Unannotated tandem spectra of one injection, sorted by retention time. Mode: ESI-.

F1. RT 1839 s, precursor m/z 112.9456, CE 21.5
68.9942 [100%]; 59.0487 [2%]

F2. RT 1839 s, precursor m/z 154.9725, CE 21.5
112.9842 [100%]; 60.9856 [25%]; 68.9942 [16%]; 58.9899 [10%]; 111.0802 [4%]; 111.0436 [3%]; 154.9728 [2%]

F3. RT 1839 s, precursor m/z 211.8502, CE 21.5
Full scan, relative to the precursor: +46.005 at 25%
179.8583 [100%]; 180.8582 [47%]; 211.8486 [14%]; 167.1071 [4%]; 118.9229 [2%]

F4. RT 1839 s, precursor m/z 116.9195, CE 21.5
99.9243 [100%]; 73.0279 [42%]; 100.9246 [8%]; 99.0073 [7%]; 71.0486 [7%]

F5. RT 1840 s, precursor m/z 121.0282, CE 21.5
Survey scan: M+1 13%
121.0282 [100%]; 70.7295 [13%]; 94.0285 [5%]; 78.2708 [2%]; 59.6311 [2%]; 110.3673 [2%]; 118.2306 [2%]

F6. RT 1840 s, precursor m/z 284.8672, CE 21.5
252.8770 [100%]; 158.8895 [10%]; 112.9843 [9%]; 284.8679 [3%]

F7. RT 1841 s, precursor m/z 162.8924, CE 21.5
162.8925 [100%]; 119.0490 [5%]; 118.9913 [4%]; 152.9817 [2%]; 121.1250 [2%]; 141.0023 [2%]

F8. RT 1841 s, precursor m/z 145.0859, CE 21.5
115.9192 [100%]; 101.0594 [45%]; 100.9322 [43%]; 83.0487 [41%]; 145.0857 [34%]; 99.0801 [27%]; 116.9195 [10%]; 99.9245 [8%]; 127.0393 [6%]

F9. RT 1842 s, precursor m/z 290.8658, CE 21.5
258.8757 [100%]; 164.8883 [12%]; 290.8666 [3%]; 258.9045 [2%]

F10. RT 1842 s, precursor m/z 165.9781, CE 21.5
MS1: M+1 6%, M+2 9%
165.9780 [100%]; 122.0601 [1%]; 122.0233 [1%]; 122.0312 [1%]

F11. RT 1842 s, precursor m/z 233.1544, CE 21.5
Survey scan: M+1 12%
233.1553 [100%]; 138.9988 [37%]; 112.9842 [12%]; 200.9395 [11%]; 201.9399 [11%]; 188.9419 [8%]; 200.8659 [4%]; 159.8930 [4%]; 159.0651 [3%]; 83.0488 [2%]; 157.8844 [2%]; 137.0031 [2%]; 100.9248 [2%]; 201.8645 [2%]; 158.8836 [2%]; 97.0646 [2%]; 158.8936 [2%]; 176.9413 [2%]; 144.9518 [2%]; 187.9341 [1%]; 99.9236 [1%]; 116.9192 [1%]; 215.1555 [1%]; 115.1200 [1%]; 171.8079 [1%]

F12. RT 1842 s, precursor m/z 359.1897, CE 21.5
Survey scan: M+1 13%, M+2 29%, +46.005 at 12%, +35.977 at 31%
233.1653 [100%]; 295.1805 [37%]; 112.9836 [29%]; 241.9234 [23%]; 188.0922 [21%]

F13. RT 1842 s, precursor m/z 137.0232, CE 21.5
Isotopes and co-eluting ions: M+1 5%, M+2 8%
93.0330 [100%]; 137.0233 [84%]; 71.0286 [34%]; 108.0202 [15%]; 93.0444 [14%]

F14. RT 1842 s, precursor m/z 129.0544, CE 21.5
85.0280 [100%]; 129.0549 [47%]; 101.0230 [43%]; 61.9867 [26%]

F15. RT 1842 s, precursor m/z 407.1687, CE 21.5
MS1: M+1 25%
112.9842 [100%]; 68.9941 [5%]; 150.1011 [3%]; 183.1075 [3%]; 125.0234 [3%]; 211.0688 [3%]; 66.0766 [3%]; 57.9768 [3%]; 117.9022 [3%]

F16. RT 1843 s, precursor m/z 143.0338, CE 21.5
69.9801 [100%]; 143.0336 [13%]; 99.0440 [10%]; 113.9257 [9%]; 55.9764 [9%]; 62.0279 [9%]; 87.9080 [7%]

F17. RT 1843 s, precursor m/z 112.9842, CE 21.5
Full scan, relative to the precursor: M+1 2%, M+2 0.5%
68.9942 [100%]; 112.9842 [10%]; 59.0487 [2%]

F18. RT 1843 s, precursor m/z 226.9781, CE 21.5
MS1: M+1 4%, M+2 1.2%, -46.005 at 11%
112.9842 [100%]; 68.9942 [8%]

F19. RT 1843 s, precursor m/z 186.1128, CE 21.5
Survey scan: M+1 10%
186.1127 [100%]; 125.0959 [54%]; 158.8922 [12%]; 142.8968 [8%]; 143.0701 [3%]; 169.0856 [2%]; 99.9246 [2%]; 148.8648 [2%]; 126.0993 [2%]; 142.1227 [1%]; 59.0121 [1%]; 156.1069 [1%]; 143.1060 [1%]; 134.9794 [1%]

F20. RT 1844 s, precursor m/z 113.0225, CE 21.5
68.9942 [100%]; 59.0487 [3%]

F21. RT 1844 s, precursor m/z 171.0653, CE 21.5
112.9841 [100%]; 127.0750 [94%]; 76.9561 [44%]; 171.0654 [38%]; 74.9604 [32%]; 109.0644 [13%]; 127.1112 [9%]; 68.9943 [8%]; 111.0797 [7%]; 115.9166 [5%]

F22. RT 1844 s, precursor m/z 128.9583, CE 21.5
85.0281 [100%]; 101.0229 [32%]; 99.9247 [15%]

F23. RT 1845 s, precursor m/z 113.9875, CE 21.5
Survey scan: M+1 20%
68.9942 [100%]; 69.9976 [81%]; 113.9876 [21%]; 57.0329 [5%]; 59.0486 [5%]

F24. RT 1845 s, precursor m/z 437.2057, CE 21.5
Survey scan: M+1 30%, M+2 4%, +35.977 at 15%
112.9842 [100%]; 68.9942 [10%]

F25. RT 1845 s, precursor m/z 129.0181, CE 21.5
85.0279 [100%]; 129.0180 [53%]; 101.0229 [26%]; 126.8525 [17%]

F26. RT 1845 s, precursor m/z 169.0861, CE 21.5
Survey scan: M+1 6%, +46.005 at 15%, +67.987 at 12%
125.0958 [100%]; 169.0858 [47%]; 125.0593 [10%]; 97.0642 [7%]; 83.0488 [5%]; 71.0486 [5%]; 123.0801 [4%]; 126.0990 [3%]; 55.0445 [3%]; 58.8880 [3%]

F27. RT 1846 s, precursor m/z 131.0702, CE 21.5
87.0436 [100%]; 131.0701 [81%]; 85.0644 [27%]; 113.9248 [22%]; 75.9378 [13%]; 69.0327 [11%]

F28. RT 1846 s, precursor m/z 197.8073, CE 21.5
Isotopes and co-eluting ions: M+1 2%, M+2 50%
197.8073 [100%]; 162.8381 [25%]; 160.8410 [9%]; 103.9750 [5%]; 112.9842 [3%]; 69.9249 [2%]; 101.9795 [1%]; 61.9869 [1%]

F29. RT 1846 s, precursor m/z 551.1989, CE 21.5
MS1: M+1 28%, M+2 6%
112.9842 [100%]; 68.9942 [10%]

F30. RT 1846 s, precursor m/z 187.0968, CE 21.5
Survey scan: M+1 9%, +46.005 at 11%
187.0968 [100%]; 125.0959 [46%]; 159.8927 [14%]; 158.8920 [11%]; 143.8977 [9%]; 142.8972 [6%]; 115.9195 [3%]; 126.0993 [3%]; 99.9242 [2%]; 169.0860 [2%]; 125.0592 [2%]; 143.0701 [2%]; 112.9842 [2%]; 59.0123 [2%]; 100.9322 [1%]; 116.9277 [1%]; 97.0648 [1%]; 142.9061 [1%]

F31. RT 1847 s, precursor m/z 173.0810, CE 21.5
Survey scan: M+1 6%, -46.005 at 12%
173.0810 [100%]; 111.0801 [59%]; 112.9839 [11%]; 59.0123 [7%]; 76.9572 [6%]; 129.8780 [5%]; 78.9530 [5%]; 129.0544 [4%]; 129.0908 [3%]; 155.8848 [2%]; 127.1121 [2%]; 79.0013 [2%]

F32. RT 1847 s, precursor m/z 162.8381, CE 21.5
162.8381 [100%]; 119.0490 [8%]; 118.9914 [7%]; 119.0125 [5%]; 62.9311 [2%]; 76.0880 [2%]; 91.0205 [2%]; 127.8695 [2%]; 149.8302 [2%]

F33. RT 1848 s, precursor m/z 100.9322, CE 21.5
100.9321 [100%]; 57.0331 [2%]

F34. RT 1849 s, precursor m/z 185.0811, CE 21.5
141.0909 [100%]; 156.8937 [88%]; 185.0810 [74%]; 140.8988 [64%]; 125.0961 [31%]; 123.0802 [10%]; 97.0646 [10%]; 139.8893 [5%]; 58.0370 [5%]; 120.9604 [5%]

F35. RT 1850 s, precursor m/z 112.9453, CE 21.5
68.9942 [100%]; 59.0487 [2%]

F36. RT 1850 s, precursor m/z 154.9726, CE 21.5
112.9842 [100%]; 60.9856 [27%]; 68.9942 [17%]; 58.9899 [11%]; 111.0800 [3%]; 154.9724 [3%]; 101.0368 [2%]

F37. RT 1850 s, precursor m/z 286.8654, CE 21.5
254.8754 [100%]; 112.9843 [13%]; 160.8871 [12%]; 255.8755 [6%]; 286.8649 [3%]

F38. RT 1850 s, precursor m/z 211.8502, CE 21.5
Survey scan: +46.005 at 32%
179.8584 [100%]; 180.8584 [49%]; 211.8486 [18%]; 167.1066 [3%]; 118.9233 [2%]

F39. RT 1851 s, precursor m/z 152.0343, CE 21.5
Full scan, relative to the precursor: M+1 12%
152.0342 [100%]; 71.0094 [9%]; 108.0439 [7%]; 71.0053 [6%]; 122.0360 [5%]; 78.9577 [3%]; 51.0264 [3%]; 132.8969 [2%]; 109.0281 [2%]

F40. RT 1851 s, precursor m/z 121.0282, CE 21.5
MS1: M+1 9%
121.0281 [100%]; 94.0283 [4%]; 61.9868 [2%]; 77.9120 [2%]

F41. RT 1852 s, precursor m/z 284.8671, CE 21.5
252.8769 [100%]; 112.9844 [10%]; 158.8891 [10%]; 284.8669 [3%]

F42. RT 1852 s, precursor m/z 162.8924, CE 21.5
162.8925 [100%]; 119.0490 [6%]; 118.9910 [5%]; 143.1075 [1%]

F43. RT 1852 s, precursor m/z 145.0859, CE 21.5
115.9193 [100%]; 100.9322 [45%]; 101.0594 [39%]; 83.0487 [35%]; 145.0860 [35%]; 99.0799 [17%]; 116.9194 [15%]; 116.9269 [6%]; 63.9047 [5%]; 129.9510 [4%]

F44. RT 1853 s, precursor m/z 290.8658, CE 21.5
258.8757 [100%]; 164.8881 [13%]; 70.9438 [4%]; 290.8663 [3%]; 258.9039 [2%]

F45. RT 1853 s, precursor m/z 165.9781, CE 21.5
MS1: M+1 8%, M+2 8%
165.9780 [100%]; 122.0231 [1%]; 122.0310 [1%]; 134.0053 [1%]

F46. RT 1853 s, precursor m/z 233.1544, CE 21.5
233.1551 [100%]; 138.9988 [34%]; 112.9842 [13%]; 201.9402 [10%]; 200.9395 [10%]; 188.9418 [6%]; 200.8656 [3%]; 157.8841 [3%]; 159.8927 [3%]; 159.0652 [3%]; 158.8842 [3%]; 137.0032 [2%]; 201.8646 [2%]; 97.0642 [2%]; 189.9396 [2%]; 83.0487 [1%]; 100.9244 [1%]; 116.9196 [1%]; 120.0807 [1%]; 176.9411 [1%]; 158.9306 [1%]; 89.1227 [1%]

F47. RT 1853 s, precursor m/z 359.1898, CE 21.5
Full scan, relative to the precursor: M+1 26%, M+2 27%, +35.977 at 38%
233.1663 [100%]; 295.1807 [41%]; 359.1891 [27%]; 112.9846 [26%]

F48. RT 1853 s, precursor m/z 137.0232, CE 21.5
93.0330 [100%]; 137.0234 [95%]; 71.0289 [36%]; 108.0203 [14%]

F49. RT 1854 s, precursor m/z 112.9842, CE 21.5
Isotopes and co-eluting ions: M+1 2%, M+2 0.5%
68.9942 [100%]; 112.9842 [10%]; 59.0487 [2%]

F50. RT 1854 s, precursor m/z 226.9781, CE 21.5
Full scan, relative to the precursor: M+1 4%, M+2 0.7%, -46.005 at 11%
112.9842 [100%]; 68.9942 [8%]

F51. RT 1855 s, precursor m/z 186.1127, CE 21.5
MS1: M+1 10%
186.1127 [100%]; 125.0958 [60%]; 158.8917 [9%]; 142.8971 [7%]; 112.9842 [2%]; 97.0645 [2%]; 169.0858 [2%]; 142.0942 [2%]; 148.8657 [1%]; 143.0701 [1%]

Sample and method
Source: Solanum lycopersicum
Instrument: Thermo Q Exactive Plus Orbitrap
Sample: method: C30 reversed phase, negative mode; strain: Moneymaker; material: roots; extract: isopropanol/chloroform/methanol lipid extraction; treatment: hypoxia (48 h waterlogging); chromatography: Reversed phase; Thermo Accucore C30 (150 x 2.1mm,2.6um)
Study: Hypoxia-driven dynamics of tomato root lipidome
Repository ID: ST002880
